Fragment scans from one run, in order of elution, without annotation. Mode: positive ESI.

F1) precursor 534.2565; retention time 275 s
vs > 50 %: 159.0915
s 20–50 %: 301.1553
m 5–20 %: 187.0865, 318.1817, 385.1521
w ≤ 5 %: 132.0807, 189.0869

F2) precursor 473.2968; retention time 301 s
vs > 50 %: 86.0967, 201.1245
s 20–50 %: 229.1205
m 5–20 %: 86.9329, 104.8651, 226.7558, 245.1872, 338.2590, 401.4877, 417.1491, 417.9529

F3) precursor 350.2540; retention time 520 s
vs > 50 %: 133.1041, 171.1200
s 20–50 %: 105.0727, 143.0885
m 5–20 %: 84.1032, 107.0517, 109.0314, 115.0937, 121.0683, 135.0834, 156.1196, 210.8842
w ≤ 5 %: 80.9872

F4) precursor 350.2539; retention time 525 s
vs > 50 %: 115.0937, 133.1043, 143.0886, 171.1201
s 20–50 %: 87.0623, 105.0729
m 5–20 %: 91.0210, 108.1434, 109.0312, 117.0730, 135.0837, 218.1576, 221.8176

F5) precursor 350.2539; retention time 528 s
vs > 50 %: 115.0943, 133.1050, 143.0895, 171.1211
s 20–50 %: 105.0735
m 5–20 %: 87.0628, 91.0213, 107.0528, 109.0315, 117.0735, 135.0843

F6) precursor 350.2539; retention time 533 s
vs > 50 %: 115.0934, 133.1040, 143.0884, 171.1198
s 20–50 %: 87.0621, 105.0726
m 5–20 %: 91.0209, 107.0524, 109.0311, 117.0728, 135.0829, 156.1203, 218.1570

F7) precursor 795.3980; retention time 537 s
vs > 50 %: 633.3467, 795.3988
m 5–20 %: 170.1649, 353.1521, 627.7994

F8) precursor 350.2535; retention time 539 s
vs > 50 %: 133.1041, 171.1199
s 20–50 %: 105.0727, 109.0312, 135.0834, 143.0886
m 5–20 %: 91.0208, 107.0522, 115.0935, 156.1201
w ≤ 5 %: 87.0625, 121.0680, 218.1578

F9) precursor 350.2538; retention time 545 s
vs > 50 %: 133.1039, 171.1198
s 20–50 %: 105.0726, 109.0311, 135.0833, 143.0884
m 5–20 %: 91.0207, 107.0518, 115.0934, 156.1196, 350.2550

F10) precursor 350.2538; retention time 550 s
vs > 50 %: 115.0934, 133.1041, 143.0885, 171.1199
s 20–50 %: 87.0621, 105.0726, 135.0832
m 5–20 %: 91.0206, 107.0518, 109.0312, 117.0732, 156.1198
w ≤ 5 %: 75.0256, 144.1198

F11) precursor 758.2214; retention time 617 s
vs > 50 %: 149.0446, 281.0515, 299.0623, 300.0624, 359.0286
s 20–50 %: 221.0848, 225.0429, 282.0518, 344.9772, 355.0701, 356.0708, 360.0297, 416.0388, 429.0906, 504.1073
m 5–20 %: 91.0573, 167.0556, 239.0945, 341.0172, 342.0185, 415.0390, 430.0881

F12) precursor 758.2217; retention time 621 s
vs > 50 %: 281.0509, 299.0617
s 20–50 %: 149.0443, 221.0842, 355.0693, 359.0283, 415.0371, 429.0887, 503.1083
m 5–20 %: 91.0569, 167.0549, 225.0428, 227.0222, 239.0948, 268.9779, 285.0099, 341.0175, 344.9753
w ≤ 5 %: 295.1022

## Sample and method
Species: Amycolatopsis japonicum
MS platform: Orbitrap ID-X
Preparation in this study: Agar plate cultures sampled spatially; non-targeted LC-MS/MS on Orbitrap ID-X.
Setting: agar plate
Project: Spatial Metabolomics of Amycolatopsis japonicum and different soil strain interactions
